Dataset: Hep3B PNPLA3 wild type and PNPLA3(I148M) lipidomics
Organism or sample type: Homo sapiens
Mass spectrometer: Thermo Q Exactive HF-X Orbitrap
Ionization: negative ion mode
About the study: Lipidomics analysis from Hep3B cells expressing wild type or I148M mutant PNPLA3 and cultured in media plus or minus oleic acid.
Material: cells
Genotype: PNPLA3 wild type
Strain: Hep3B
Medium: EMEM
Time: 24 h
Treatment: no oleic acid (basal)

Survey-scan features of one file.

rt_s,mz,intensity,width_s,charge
535,313.238,6.5e4,21,-
535,295.228,5.4e4,12,-
535,211.097,4.7e4,12,-
535,933.499,4.7e4,11,-
535,232.931,3.5e4,14,-
536,829.592,1.4e5,18,-
536,715.612,7.9e4,26,-
536,957.501,7.7e4,9,-
536,904.491,7.2e4,6,-
536,595.325,6.7e4,23,-
536,826.398,6.6e4,12,-
537,750.606,1.6e5,21,1
537,407.168,1.4e5,25,-
537,922.559,9.9e4,9,-
537,207.088,7.6e4,22,-
538,795.588,2.6e5,29,1
538,620.451,2.0e5,8,-
538,227.981,4.8e4,16,-
538,234.929,3.4e4,9,-
539,659.513,3.0e5,11,1
539,787.522,1.6e5,11,1
539,843.504,1.4e5,6,1
539,710.477,1.2e5,7,1
539,552.463,1.0e5,6,-
540,956.559,5.3e4,5,-
540,758.543,3.8e4,7,-
541,220.877,8.7e4,122,-
542,1354.784,2.4e5,6,1
542,224.880,5.8e4,95,-
542,310.931,4.7e4,36,-
542,520.910,4.5e4,6,-
543,843.558,6.3e4,9,-
543,275.076,5.0e4,34,-
543,218.877,4.7e4,20,-
544,858.531,6.9e4,8,-
544,316.948,6.8e4,16,-
544,834.509,5.8e4,7,-
545,718.574,1.0e5,9,-
545,813.492,9.4e4,16,1
545,815.561,6.9e4,7,-
545,348.954,5.2e4,11,-
545,446.906,4.4e4,13,-
545,455.153,4.1e4,10,-
545,229.905,3.5e4,6,-
545,691.555,4.6e4,19,1
545,401.082,3.9e4,8,-
546,783.519,5.3e4,12,-
546,881.478,3.5e4,14,-
547,701.584,2.8e5,53,-
547,891.521,4.8e4,8,-
548,731.470,6.8e4,10,1
550,704.466,2.1e5,7,1
550,858.474,1.1e5,12,1
551,750.605,8.2e4,32,-
551,1219.692,7.4e4,5,-
552,662.477,3.1e5,13,1
552,771.578,1.0e5,21,-
552,718.467,8.8e4,11,-
552,926.461,6.6e4,13,-
552,875.508,6.1e4,10,-
552,329.233,5.1e4,8,-
552,852.457,4.7e4,14,-
552,748.619,3.4e4,7,-
553,813.538,3.2e5,12,1
553,790.485,2.9e5,15,1
553,943.496,5.2e4,6,-
553,994.449,4.4e4,5,-
553,722.148,3.8e4,6,-
554,855.503,5.5e4,4,-
555,802.464,1.4e5,8,1
555,687.536,6.8e4,9,-
555,269.212,5.0e4,35,-
555,870.452,3.8e4,9,-
555,1079.469,3.7e4,5,-
555,749.598,1.8e5,37,-
555,716.532,1.0e5,9,1
555,784.519,5.7e4,18,1
555,228.994,4.4e4,41,-
555,1011.482,4.1e4,11,-
556,794.556,1.1e5,10,-
556,794.502,7.5e4,8,-
556,844.570,5.0e4,16,-
556,682.619,4.4e4,10,-
557,634.445,1.3e5,7,1
557,657.498,9.4e4,5,-
557,868.570,6.3e4,12,1
557,792.540,6.0e4,26,1
557,215.092,4.0e4,12,-
557,212.964,3.6e4,24,-
559,851.553,6.5e4,12,-
559,731.487,5.5e4,6,1
559,559.400,5.3e4,6,-
559,692.465,3.9e4,6,-
559,590.419,3.6e4,5,-
560,885.492,7.1e4,24,-
560,743.488,6.8e4,8,-
560,788.527,5.4e4,6,-
560,917.537,3.5e4,5,-
561,1054.653,2.0e5,6,1
561,952.476,8.0e4,15,-
561,946.459,5.1e4,7,-
561,224.999,3.5e4,6,-
563,850.551,2.8e5,18,-
563,756.482,1.8e5,9,1
563,831.504,1.2e5,5,1
563,775.618,5.7e4,20,-
563,839.505,4.9e4,7,-
563,226.965,4.7e4,35,-
563,804.575,4.3e4,10,-
563,408.172,3.7e4,7,-
564,743.633,5.9e4,12,-
564,916.532,5.9e4,16,-
564,678.472,4.8e4,14,-
564,629.442,4.4e4,36,-
564,1287.742,4.1e4,8,-
564,285.207,4.1e4,11,-
564,495.478,3.6e4,24,-
565,940.567,2.6e5,6,1
565,730.467,1.2e5,10,1
565,1085.480,6.5e4,3,-
565,679.472,5.1e4,15,-
565,1586.033,4.6e4,3,-
565,688.491,3.3e5,24,1
565,828.479,2.5e5,7,-
565,1017.494,1.5e5,5,1
565,214.456,1.2e5,16,-
565,752.526,6.6e4,16,-
565,242.994,6.5e4,25,-
565,302.827,3.8e4,11,-
566,797.534,3.2e5,12,-
566,359.071,4.9e4,41,-
566,787.533,4.1e4,8,-
566,953.481,4.1e4,14,-
568,754.504,1.4e5,6,1
568,738.509,1.1e5,12,1
568,924.576,7.6e4,14,-
568,871.550,6.3e4,10,-
568,313.238,4.8e4,8,-
569,838.551,7.3e4,16,-
569,748.592,6.6e4,5,-
569,918.547,5.7e4,10,-
569,908.487,3.8e4,7,-
569,212.964,3.8e4,5,-
569,1020.465,3.7e4,17,-
570,742.549,2.7e5,8,1
570,866.517,1.9e5,10,1
570,878.471,6.5e4,19,-
570,230.986,4.5e4,17,-
570,839.506,4.0e4,11,-
571,884.488,1.2e5,20,-
572,934.505,7.0e4,9,-
572,818.507,5.3e4,14,-
572,946.458,4.8e4,5,-
572,1002.491,4.7e4,5,-
572,373.050,3.6e4,6,-
573,680.466,2.2e5,7,1
573,1363.036,5.5e4,6,-
573,976.526,3.7e4,7,-
573,1502.042,3.6e4,7,-
574,786.531,8.5e4,23,-
574,608.451,5.1e4,6,-
574,875.489,1.1e5,5,-
574,344.979,8.6e4,74,-
574,964.454,7.7e4,11,1
574,719.465,4.6e4,5,-
574,808.460,4.6e4,4,-
575,804.531,2.4e5,6,1
575,706.466,1.2e5,9,1
575,890.450,8.8e4,9,1
575,835.538,8.4e4,8,-
576,721.551,1.8e5,11,1
576,869.519,1.7e5,5,1
576,896.467,1.1e5,10,1
576,874.485,1.1e5,8,-
576,778.465,9.6e4,8,1
576,744.519,6.9e4,13,-
576,958.436,4.6e4,12,-
576,1536.028,4.0e4,6,-
577,652.456,1.3e5,14,1
577,302.827,4.9e4,12,-
578,895.535,6.0e4,7,-
578,846.453,5.4e4,5,-
579,893.536,8.6e4,7,-
581,842.516,2.2e5,20,1
581,910.504,9.9e4,11,-
581,960.518,5.5e4,6,-
582,854.495,9.7e4,13,1
582,311.223,4.2e4,8,-
583,951.234,1.6e5,8,1
583,214.458,1.3e5,11,-
583,901.506,5.7e4,6,-
583,573.416,1.2e5,10,-
583,871.539,7.8e4,6,-
584,702.587,1.6e5,24,-
584,857.066,1.2e5,4,-
584,1061.480,8.9e4,6,-
585,993.493,2.3e5,7,1
585,214.454,2.1e5,15,-
585,987.476,1.9e5,7,1
585,1595.016,1.4e5,4,1
585,850.247,9.8e4,5,-
585,214.380,9.1e4,7,-
585,313.238,7.1e4,33,-
586,1716.044,2.7e5,4,1
586,299.919,2.1e5,82,-
586,1084.663,1.7e5,8,1
586,727.600,1.7e5,11,1
586,857.990,1.3e5,5,-
586,681.615,1.2e5,8,-
586,743.595,1.2e5,10,-
586,1055.465,8.9e4,5,-
586,1587.047,8.8e4,5,-
586,214.385,8.5e4,4,-
586,211.097,6.9e4,26,-
587,860.590,1.7e5,17,-
587,1743.060,1.6e5,4,-
587,1225.741,1.4e5,5,1
587,742.632,1.3e5,24,-
587,737.575,9.4e4,6,-
587,715.512,9.0e4,25,-
587,271.228,7.9e4,7,-
587,239.092,6.4e4,4,-
587,227.092,6.3e4,31,-
587,203.060,6.2e4,9,-
587,242.176,5.1e4,42,-
587,398.372,4.7e4,8,-
588,214.135,1.7e5,143,-
588,794.555,1.3e5,8,-
588,474.286,8.0e4,17,-
589,244.985,1.6e5,58,-
589,1768.074,1.4e5,6,1
589,744.596,8.7e4,17,-
590,482.336,7.9e4,30,-
591,900.576,3.2e5,16,1
591,1013.492,1.6e5,9,1
591,829.592,9.9e4,21,1
591,875.931,8.3e4,7,-
591,891.239,7.9e4,8,-
591,207.088,7.9e4,27,-
591,831.647,7.5e4,20,-
591,220.884,6.2e4,7,-
591,859.585,2.5e5,19,-
591,764.606,7.3e4,21,-
591,1149.466,6.6e4,4,-
591,806.539,4.6e4,5,-
592,1019.509,2.7e5,8,1
592,1087.495,1.2e5,10,1
592,1081.479,9.3e4,4,-
592,707.467,7.7e4,12,-
592,232.986,5.7e4,13,-
593,220.877,8.5e4,12,-
593,869.531,7.6e4,15,-
593,1618.022,4.8e4,4,-
594,333.095,3.6e4,7,-
595,922.612,9.0e4,12,-
595,901.506,6.2e4,5,-
596,837.549,2.1e5,12,1
596,866.450,1.5e5,10,-
596,300.097,7.3e4,15,-
597,940.455,1.1e5,6,-
597,934.439,8.9e4,7,-
597,695.465,7.4e4,9,-
597,297.243,5.8e4,10,-
597,1515.984,5.4e4,5,1
597,527.466,5.1e4,11,-
597,918.465,4.1e4,6,-
598,754.464,2.7e5,9,1
598,850.489,2.1e5,8,1
598,872.467,2.0e5,9,1
598,861.544,1.6e5,12,-
598,740.524,9.4e4,14,-
598,1565.999,7.1e4,4,1
598,1002.425,7.0e4,4,-
598,664.477,6.8e4,7,-
598,782.101,6.3e4,6,-
598,783.585,5.6e4,9,-
599,822.452,1.3e5,11,1
599,812.524,7.9e4,3,-
599,660.462,5.4e4,6,-
599,855.462,4.9e4,5,-
600,787.476,1.4e5,7,1
600,763.562,1.3e5,6,-
600,718.482,1.1e5,6,-
600,839.619,9.8e4,22,-
600,800.473,9.1e4,18,1
600,816.436,7.8e4,12,-
600,280.983,5.8e4,12,-
600,264.934,4.2e4,5,-
600,326.188,3.6e4,8,-
600,715.612,8.8e4,7,-
600,344.979,6.6e4,15,-
600,842.632,5.1e4,11,-
600,495.478,4.0e4,8,-
601,780.480,1.3e5,15,-
601,676.492,9.9e4,9,-
601,329.032,6.7e4,10,-
601,898.484,6.5e4,5,-
603,862.560,2.7e5,10,1
603,1028.507,9.7e4,13,-
603,383.353,7.2e4,12,-
603,876.502,7.0e4,8,-
603,356.144,5.9e4,8,-
603,224.880,5.8e4,11,-
604,961.523,1.9e5,13,-
604,876.568,9.5e4,11,-
604,529.389,8.9e4,6,-
605,730.548,2.3e5,10,1
605,759.564,1.5e5,10,1
605,1588.057,1.2e5,6,1
605,1562.041,9.5e4,11,1
605,1512.027,8.3e4,6,-
605,1090.476,6.3e4,12,-
606,955.506,2.0e5,12,-
606,206.387,8.1e4,10,-
606,462.323,5.2e4,23,-
607,825.457,2.1e5,10,-
607,824.126,1.6e5,9,1
607,785.536,1.6e5,9,1
607,206.136,1.4e5,13,-
607,206.142,1.4e5,12,-
607,841.534,1.3e5,10,-
607,1022.490,1.2e5,13,-
607,302.830,8.5e4,47,-
607,927.594,7.9e4,9,-
608,835.532,2.8e5,15,-
608,845.519,1.5e5,7,1
608,1672.075,1.3e5,7,1
608,1538.041,1.0e5,6,1
608,206.013,7.1e4,7,-
608,781.484,5.7e4,16,-
609,954.502,3.0e5,9,-
609,824.994,1.9e5,11,1
609,1630.104,1.1e5,11,1
609,1136.655,1.1e5,11,1
609,938.526,1.1e5,6,1
609,551.479,8.8e4,11,-
609,1513.030,6.5e4,12,-
609,817.690,2.1e5,11,-
609,1022.662,2.1e5,7,1
609,1607.100,1.9e5,8,-
609,814.516,1.2e5,12,-
609,818.678,1.0e5,6,-
609,724.493,1.0e5,4,-
609,1849.215,8.9e4,6,-
609,206.392,7.4e4,10,-
609,824.715,5.7e4,5,-
610,216.879,6.8e4,5,-
611,908.506,1.1e5,10,-
613,871.534,2.1e5,13,1
614,918.548,2.4e5,13,1
615,214.451,2.0e5,9,-
615,715.612,1.0e5,7,-
616,785.516,2.8e5,5,-
616,1543.059,2.2e5,14,1
616,736.132,1.7e5,8,-
616,736.872,1.6e5,8,-
616,838.540,1.5e5,5,-
616,1495.976,1.3e5,5,-
616,455.410,1.1e5,16,-
616,236.105,8.2e4,69,-
616,872.468,2.8e5,7,1
616,866.450,2.8e5,7,1
616,736.113,1.6e5,6,-
616,934.439,1.1e5,8,-
616,206.972,8.9e4,15,-
616,297.162,7.7e4,38,-
617,736.856,2.0e5,8,1
617,730.700,2.0e5,4,-
617,742.351,1.9e5,4,-
617,481.462,9.9e4,33,-
617,820.456,7.3e4,6,-
618,339.200,2.9e5,4,-
618,750.528,2.6e5,12,-
618,803.555,1.6e5,26,-
618,812.587,1.0e5,10,-
618,744.596,9.3e4,18,-
618,203.060,8.0e4,14,-
618,239.092,7.2e4,21,-
619,214.455,2.5e5,24,-
619,1500.003,2.1e5,10,1
619,735.582,2.1e5,20,-
620,674.477,3.2e5,9,1
620,1542.051,2.1e5,12,-
620,244.985,1.4e5,27,-
620,791.547,8.9e4,19,-
621,221.154,1.2e5,31,-
621,860.588,1.1e5,21,-
621,762.884,1.0e5,8,-
621,407.169,8.6e4,19,-
622,815.652,2.4e5,14,1
622,927.521,1.3e5,4,-
622,294.179,1.2e5,18,-
622,715.612,8.6e4,14,-
623,898.482,2.4e5,9,1
623,686.477,2.1e5,10,1
623,1526.021,2.0e5,7,1
623,815.507,1.7e5,10,1
623,756.408,1.2e5,9,-
623,846.470,9.3e4,6,-
623,757.399,6.3e4,4,-
